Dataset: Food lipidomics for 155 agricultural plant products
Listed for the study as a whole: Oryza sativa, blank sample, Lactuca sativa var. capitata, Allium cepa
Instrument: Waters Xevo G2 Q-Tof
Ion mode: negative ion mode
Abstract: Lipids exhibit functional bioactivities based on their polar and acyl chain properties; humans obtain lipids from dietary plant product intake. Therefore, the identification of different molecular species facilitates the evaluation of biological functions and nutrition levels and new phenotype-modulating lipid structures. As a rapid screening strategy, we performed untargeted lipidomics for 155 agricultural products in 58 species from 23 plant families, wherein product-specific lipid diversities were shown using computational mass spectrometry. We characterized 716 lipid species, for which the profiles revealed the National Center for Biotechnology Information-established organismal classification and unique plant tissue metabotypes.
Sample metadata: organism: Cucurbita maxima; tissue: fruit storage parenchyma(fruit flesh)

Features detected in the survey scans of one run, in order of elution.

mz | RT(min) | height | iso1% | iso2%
851.525 | 2.29 | 3.2e2 | - | -
164.840 | 2.29 | 3.0e2 | - | -
847.490 | 2.29 | 3.9e2 | - | -
843.495 | 2.29 | 3.2e2 | - | -
867.530 | 2.29 | 3.0e2 | - | -
852.510 | 2.29 | 2.9e2 | - | -
134.868 | 2.29 | 2.7e2 | - | -
870.496 | 2.30 | 4.8e2 | - | -
694.438 | 2.30 | 2.6e2 | - | -
1009.586 | 2.30 | 2.5e2 | - | -
146.936 | 2.30 | 2.2e2 | - | -
807.534 | 2.30 | 4.2e2 | - | -
850.502 | 2.30 | 2.8e2 | - | -
805.519 | 2.30 | 2.4e2 | - | -
851.512 | 2.31 | 5.2e2 | - | -
839.524 | 2.31 | 4.5e2 | - | -
130.042 | 2.31 | 2.3e2 | - | -
162.838 | 2.31 | 5.4e2 | - | -
985.578 | 2.31 | 4.2e2 | - | -
322.719 | 2.31 | 3.3e2 | - | -
255.820 | 2.31 | 2.5e2 | - | -
863.495 | 2.31 | 2.5e2 | - | -
180.924 | 2.31 | 2.5e2 | - | -
861.510 | 2.31 | 2.5e2 | - | -
823.514 | 2.32 | 5.6e2 | - | -
854.540 | 2.32 | 4.7e2 | - | -
870.516 | 2.32 | 3.7e2 | - | -
187.859 | 2.32 | 2.8e2 | - | -
141.870 | 2.32 | 2.4e2 | - | -
210.949 | 2.32 | 3.4e2 | - | -
123.056 | 2.33 | 5.0e2 | - | -
839.500 | 2.33 | 4.6e2 | - | -
872.545 | 2.33 | 3.2e2 | - | -
886.520 | 2.33 | 2.2e2 | 74 | -
967.573 | 2.33 | 4.9e2 | - | -
1017.605 | 2.33 | 2.8e2 | - | -
221.845 | 2.34 | 5.4e2 | - | -
661.417 | 2.34 | 5.1e2 | - | -
670.447 | 2.34 | 3.7e2 | - | -
180.920 | 2.34 | 3.1e2 | - | -
